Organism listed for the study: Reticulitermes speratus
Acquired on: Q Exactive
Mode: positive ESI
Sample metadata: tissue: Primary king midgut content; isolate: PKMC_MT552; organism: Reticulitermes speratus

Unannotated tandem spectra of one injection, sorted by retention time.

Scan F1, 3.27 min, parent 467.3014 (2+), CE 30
m/z  Rel. Int.
73.0292  0.109
73.0655  0.047
80.0555  0.104
87.0450  0.208
89.0605  1.000
91.5936  0.132
102.0684  0.058
107.0710  0.057
124.0813  0.082
133.0862  0.790
146.0938  0.049
149.1178  0.149
155.0999  0.084
177.1123  0.308
199.1258  0.046
221.1394  0.085

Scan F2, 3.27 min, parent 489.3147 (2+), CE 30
m/z  Rel. Int.
73.0289  0.126
80.0554  0.059
87.0447  0.137
89.0605  1.000
90.0633  0.068
91.5916  0.076
102.0683  0.082
124.0809  0.088
133.0862  0.852
134.0899  0.047
146.0941  0.055
149.1179  0.148
155.0996  0.076
177.1126  0.316
190.7348  0.043
221.1386  0.070
264.2170  0.047
283.1740  0.042
353.6737  0.041
526.0423  0.046
692.2529  0.040
838.5214  0.047

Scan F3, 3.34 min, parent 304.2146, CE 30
m/z  Rel. Int.
69.0707  0.311
111.1174  1.000
112.1207  0.074
199.1696  0.071

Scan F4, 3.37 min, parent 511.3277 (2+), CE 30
m/z  Rel. Int.
79.5199  0.084
87.0447  0.171
89.0604  1.000
91.5905  0.188
95.8322  0.091
96.5017  0.088
107.0711  0.080
133.0862  0.892
149.1174  0.161
150.0464  0.098
155.0998  0.147
177.1124  0.300
286.6576  0.089
385.7182  0.106
478.9802  0.099
911.3950  0.124
918.2480  0.102

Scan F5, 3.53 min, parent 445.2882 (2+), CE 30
m/z  Rel. Int.
62.8194  0.040
69.0705  0.060
73.0291  0.072
73.0655  0.045
77.0812  0.047
80.0552  0.071
84.5943  0.054
87.0446  0.143
89.0605  1.000
90.0638  0.046
91.5936  0.194
102.0680  0.126
107.0711  0.071
107.1804  0.048
130.5584  0.049
133.0863  0.769
145.4638  0.048
146.0935  0.071
149.1175  0.094
155.0993  0.071
177.1122  0.310
221.1377  0.072
236.2215  0.044
273.3262  0.043
278.4555  0.049
336.0029  0.050
336.8034  0.054
360.0284  0.057
378.8484  0.077
381.7995  0.066
530.3398  0.053
542.3994  0.053
749.7201  0.057

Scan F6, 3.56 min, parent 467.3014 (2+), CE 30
m/z  Rel. Int.
69.0707  0.042
73.0291  0.065
80.0552  0.105
87.0448  0.138
89.0605  1.000
90.0639  0.062
91.5934  0.089
102.0680  0.104
107.0710  0.051
124.0811  0.073
131.0709  0.061
133.0863  0.929
134.0901  0.042
149.1174  0.185
155.0996  0.068
177.1122  0.245
221.1386  0.104
300.3662  0.041
506.7881  0.040

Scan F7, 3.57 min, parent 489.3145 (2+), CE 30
m/z  Rel. Int.
73.0292  0.073
80.0554  0.048
87.0447  0.164
89.0604  1.000
90.0631  0.053
91.5917  0.141
102.0683  0.071
107.0709  0.070
124.0811  0.065
131.0700  0.045
133.0862  0.824
134.0891  0.046
146.0939  0.044
149.1174  0.135
155.0993  0.062
156.9819  0.043
177.1119  0.222
178.5200  0.045
221.1386  0.085
295.5693  0.043
339.2267  0.045
396.2249  0.040
462.2257  0.042
963.8470  0.047

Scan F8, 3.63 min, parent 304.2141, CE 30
m/z  Rel. Int.
69.0707  0.307
111.1174  1.000
112.1206  0.082
199.1695  0.066

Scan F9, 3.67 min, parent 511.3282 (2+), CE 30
m/z  Rel. Int.
73.0291  0.126
79.1770  0.090
87.0447  0.269
89.0606  1.000
90.0632  0.096
91.5919  0.423
102.0681  0.181
121.6165  0.102
131.0702  0.108
131.6525  0.098
133.0863  0.939
149.1177  0.120
177.1122  0.305
191.3687  0.105
200.8420  0.101
204.1226  0.094
272.2534  0.103
277.1432  0.109
639.7466  0.100

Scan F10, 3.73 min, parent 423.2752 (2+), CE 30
m/z  Rel. Int.
62.2628  0.107
73.0290  0.164
89.0605  1.000
90.9771  0.378
91.5911  0.243
91.5959  0.234
96.9986  0.129
133.0866  0.735
156.4610  0.151
177.1125  0.211
198.9919  0.121
824.2787  0.153

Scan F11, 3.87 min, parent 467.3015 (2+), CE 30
m/z  Rel. Int.
73.0293  0.094
73.0654  0.051
80.0552  0.116
87.0448  0.182
89.0605  1.000
90.0636  0.061
91.5950  0.043
102.0682  0.114
107.0705  0.046
124.0809  0.070
131.0710  0.063
133.0863  0.919
134.0898  0.082
149.1171  0.143
164.1052  0.043
177.1124  0.324
199.1252  0.051
203.1283  0.047
221.1393  0.082

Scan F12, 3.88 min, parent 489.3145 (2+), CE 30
m/z  Rel. Int.
73.0291  0.105
80.0555  0.063
87.0448  0.142
89.0604  1.000
91.5922  0.081
102.0681  0.100
107.0713  0.060
124.0806  0.077
133.0862  0.783
146.0939  0.072
146.9778  0.045
149.1178  0.111
155.0999  0.051
175.0967  0.052
177.1128  0.243
199.1270  0.051
221.1383  0.041
750.5671  0.040

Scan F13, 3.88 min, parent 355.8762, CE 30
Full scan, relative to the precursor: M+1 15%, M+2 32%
m/z  Rel. Int.
90.9772  1.000
106.9327  0.396
111.0392  0.375
244.1927  0.527
282.1354  0.500

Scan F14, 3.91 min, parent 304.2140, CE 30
m/z  Rel. Int.
69.0706  0.298
111.1173  1.000
112.1206  0.078
199.1694  0.072

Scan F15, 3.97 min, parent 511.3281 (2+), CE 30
m/z  Rel. Int.
71.6403  0.088
73.0294  0.099
74.4932  0.070
80.0550  0.090
87.0448  0.152
89.0605  0.975
91.5915  0.317
102.0686  0.077
108.6472  0.073
124.0814  0.080
133.0863  1.000
134.9668  0.073
143.5368  0.071
144.4278  0.078
147.7965  0.085
172.5227  0.073
177.1123  0.322
434.2661  0.099
436.4940  0.096
576.4960  0.100
770.5237  0.092
897.2628  0.111

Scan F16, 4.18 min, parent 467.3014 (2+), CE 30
m/z  Rel. Int.
73.0290  0.101
80.0554  0.056
87.0448  0.150
89.0605  1.000
91.5906  0.066
91.5964  0.060
102.0682  0.112
107.0708  0.069
124.0813  0.058
131.0706  0.073
133.0863  0.922
134.0893  0.063
146.0941  0.043
149.1178  0.140
155.0992  0.063
168.1080  0.045
177.1123  0.323
199.1273  0.040
221.1391  0.081

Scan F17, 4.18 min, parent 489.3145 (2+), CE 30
m/z  Rel. Int.
73.0291  0.121
80.0555  0.057
87.0450  0.162
89.0604  1.000
91.5923  0.070
102.0680  0.078
107.0709  0.051
124.0806  0.057
131.0710  0.041
133.0862  0.813
149.1178  0.132
155.0996  0.070
177.1121  0.261
199.1246  0.048
221.1388  0.042
239.1483  0.045

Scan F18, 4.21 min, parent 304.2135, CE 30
m/z  Rel. Int.
69.0706  0.303
111.1173  1.000
112.1206  0.076
199.1694  0.066

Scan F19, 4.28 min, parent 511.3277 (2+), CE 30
m/z  Rel. Int.
79.8363  0.070
89.0606  1.000
90.6217  0.072
91.5898  0.160
91.5957  0.159
95.6339  0.079
102.0682  0.125
107.0707  0.099
111.1965  0.072
133.0862  0.787
134.0894  0.088
146.0931  0.077
147.5151  0.085
149.1175  0.175
177.1122  0.344
206.8652  0.102
221.1383  0.106
293.2732  0.082

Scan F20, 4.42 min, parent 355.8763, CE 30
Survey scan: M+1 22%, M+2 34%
m/z  Rel. Int.
71.0713  0.924
90.9777  1.000
150.1929  0.742
162.0249  0.844

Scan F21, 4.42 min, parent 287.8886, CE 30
m/z  Rel. Int.
69.0707  0.575
70.0741  0.045
111.1174  1.000
112.1207  0.131

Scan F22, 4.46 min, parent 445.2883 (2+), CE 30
m/z  Rel. Int.
62.1402  0.040
69.0707  0.041
73.0292  0.082
73.4657  0.050
76.4125  0.043
80.0553  0.131
87.0447  0.151
87.0810  0.089
89.0606  1.000
90.0636  0.069
91.0584  0.061
91.4231  0.042
91.5892  0.052
91.5942  0.089
102.0681  0.160
107.0712  0.116
122.4266  0.044
124.0814  0.111
124.2700  0.042
133.0863  0.824
149.1175  0.142
155.0999  0.082
155.6138  0.049
160.0102  0.048
177.1121  0.299
199.1257  0.058
204.8089  0.046
221.1386  0.093
263.5555  0.046
294.8473  0.048
309.0374  0.044
336.7981  0.050
351.2826  0.045
359.0284  0.081
370.3983  0.055
466.2672  0.045

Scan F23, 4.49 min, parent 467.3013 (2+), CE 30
m/z  Rel. Int.
73.0291  0.089
80.0552  0.094
87.0448  0.170
89.0605  1.000
90.0636  0.056
90.9773  0.041
91.5937  0.064
102.0682  0.077
124.0808  0.105
131.0709  0.048
133.0862  0.879
134.0896  0.063
149.1178  0.165
155.0995  0.047
177.1120  0.277
221.1394  0.063

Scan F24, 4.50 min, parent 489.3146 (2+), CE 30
m/z  Rel. Int.
73.0291  0.108
80.0553  0.061
87.0447  0.129
89.0605  1.000
91.5904  0.081
91.5963  0.072
94.4389  0.040
102.0679  0.114
107.0710  0.079
124.0809  0.066
131.0705  0.048
133.0863  0.802
134.0894  0.040
149.1176  0.155
155.0992  0.060
159.1020  0.045
177.1126  0.233
221.1377  0.059

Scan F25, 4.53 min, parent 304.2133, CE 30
m/z  Rel. Int.
69.0706  0.301
111.1173  1.000
112.1206  0.073
199.1694  0.064

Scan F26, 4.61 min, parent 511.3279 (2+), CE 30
m/z  Rel. Int.
71.0501  0.078
87.0444  0.199
89.0605  1.000
91.5923  0.292
131.1623  0.098
133.0863  0.880
145.7976  0.084
149.1176  0.147
177.1123  0.356
201.3662  0.095
215.4999  0.090
224.2974  0.098
250.5811  0.089
274.7506  0.096
305.7206  0.093
316.8162  0.082
372.9114  0.102
447.6237  0.120
583.4814  0.101
589.0807  0.106

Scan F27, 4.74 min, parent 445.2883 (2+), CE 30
m/z  Rel. Int.
73.0292  0.120
80.0550  0.054
87.0449  0.102
87.0810  0.056
87.2457  0.041
89.0605  1.000
91.0578  0.047
91.5933  0.157
96.9348  0.043
102.0683  0.098
105.4739  0.046
106.3902  0.041
107.0710  0.082
121.1228  0.056
124.0810  0.052
133.0863  0.793
134.0898  0.045
146.5972  0.047
149.1179  0.143
177.1124  0.293
199.1250  0.050
221.1392  0.055
253.1049  0.042
335.8048  0.054
359.0283  0.094
374.2098  0.049
417.7875  0.051
595.3665  0.051

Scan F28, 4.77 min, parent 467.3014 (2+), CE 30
m/z  Rel. Int.
73.0292  0.060
73.0658  0.045
80.0551  0.107
87.0449  0.149
87.0815  0.042
89.0605  1.000
90.0634  0.058
91.5901  0.046
91.5954  0.057
102.0681  0.097
107.0712  0.073
124.0813  0.112
133.0862  0.908
134.0894  0.090
149.1175  0.135
155.0999  0.064
164.1055  0.050
177.1120  0.250
178.1161  0.062
221.1389  0.082
265.1648  0.040
283.1755  0.041

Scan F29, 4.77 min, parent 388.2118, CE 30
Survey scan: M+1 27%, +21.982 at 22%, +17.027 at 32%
m/z  Rel. Int.
63.0476  0.279
82.9177  0.267
98.9846  0.344
129.0550  0.385
197.0814  1.000
279.3377  0.327
355.0714  0.302

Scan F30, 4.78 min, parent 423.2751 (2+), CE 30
m/z  Rel. Int.
59.3646  0.103
59.9933  0.091
60.9186  0.095
64.3332  0.097
82.0557  0.109
87.0450  0.165
89.0605  1.000
90.9772  0.417
91.5901  0.283
91.5958  0.272
94.7696  0.134
102.0680  0.140
105.4609  0.109
133.0863  0.960
149.1178  0.232
166.6311  0.116
188.7298  0.116
328.2160  0.142
524.9496  0.120

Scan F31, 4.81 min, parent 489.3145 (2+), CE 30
m/z  Rel. Int.
73.0291  0.093
73.0653  0.053
80.0559  0.042
87.0444  0.131
89.0605  1.000
91.5948  0.068
102.0679  0.096
102.9461  0.040
107.0707  0.046
124.0808  0.091
133.0862  0.774
140.9680  0.041
149.1174  0.137
155.0999  0.063
177.1125  0.312
459.3936  0.043
469.1956  0.041
538.2395  0.049
791.2664  0.043
880.4868  0.047

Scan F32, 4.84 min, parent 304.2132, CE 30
m/z  Rel. Int.
69.0706  0.304
111.1173  1.000
112.1206  0.078
199.1695  0.064

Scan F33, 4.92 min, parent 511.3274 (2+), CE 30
m/z  Rel. Int.
73.0292  0.139
80.0551  0.092
83.7597  0.073
87.0447  0.167
89.0605  1.000
91.5910  0.252
110.1620  0.075
114.5836  0.076
115.8938  0.073
124.0813  0.073
133.0862  0.871
146.1641  0.076
148.5229  0.071
149.1178  0.081
177.1125  0.291
182.0129  0.072
185.1809  0.073
210.4166  0.079
254.6875  0.085
325.2594  0.084
404.5745  0.074
531.0193  0.107
572.5555  0.082
681.8356  0.091

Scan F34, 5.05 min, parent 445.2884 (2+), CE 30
m/z  Rel. Int.
69.0706  0.061
73.0291  0.125
80.0554  0.115
87.0447  0.205
87.0810  0.046
89.0605  1.000
90.0637  0.052
91.0583  0.046
91.5903  0.055
91.5950  0.067
102.0682  0.165
107.0709  0.116
112.0412  0.045
124.0811  0.104
133.0863  0.852
134.0898  0.053
146.0943  0.085
149.1178  0.125
177.1126  0.275
201.0292  0.053
221.1388  0.083
283.1745  0.067
318.7913  0.065
359.0277  0.108
360.0341  0.049
363.7901  0.062
637.5758  0.056
676.0161  0.055

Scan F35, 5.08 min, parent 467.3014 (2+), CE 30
m/z  Rel. Int.
73.0290  0.122
80.0550  0.098
87.0447  0.149
89.0605  1.000
90.0637  0.044
91.5904  0.087
91.5965  0.053
102.0682  0.127
107.0706  0.073
124.0808  0.117
133.0862  0.843
134.0898  0.079
146.0944  0.042
149.1171  0.133
155.0993  0.079
177.1124  0.304
813.9808  0.042

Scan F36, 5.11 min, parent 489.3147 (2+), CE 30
m/z  Rel. Int.
73.0290  0.108
73.0653  0.043
80.0549  0.042
87.0446  0.133
89.0605  1.000
91.5939  0.090
102.0681  0.128
107.0710  0.065
124.0808  0.058
133.0863  0.773
146.0938  0.058
149.1176  0.110
155.0994  0.086
177.1120  0.221
199.1255  0.062
203.1271  0.044
390.4290  0.050
522.8463  0.049
602.1710  0.048
889.7743  0.042

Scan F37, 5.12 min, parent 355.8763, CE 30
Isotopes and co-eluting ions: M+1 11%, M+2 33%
m/z  Rel. Int.
90.9775  1.000
144.9613  0.770
161.0962  0.866
249.1837  0.890

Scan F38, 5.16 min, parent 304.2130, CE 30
m/z  Rel. Int.
69.0706  0.304
111.1174  1.000
112.1206  0.074
199.1695  0.067

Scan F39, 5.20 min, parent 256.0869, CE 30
m/z  Rel. Int.
128.9503  1.000
130.9786  0.345
145.9657  0.433
146.9620  0.400
148.9886  0.267
150.5359  0.209
156.0106  0.465
163.0751  0.255
163.9766  0.521
174.0209  0.982
186.9925  0.245
206.0248  0.324
216.0669  0.491
216.2464  0.232
228.8446  0.271
239.1463  0.315

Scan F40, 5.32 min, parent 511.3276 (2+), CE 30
m/z  Rel. Int.
80.0557  0.116
87.0448  0.134
89.0606  1.000
91.5888  0.092
91.5938  0.341
102.0683  0.135
125.7490  0.091
133.0862  0.832
148.6771  0.092
149.1175  0.105
150.2173  0.087
177.1121  0.220
601.2632  0.092
671.3935  0.104
711.2732  0.112
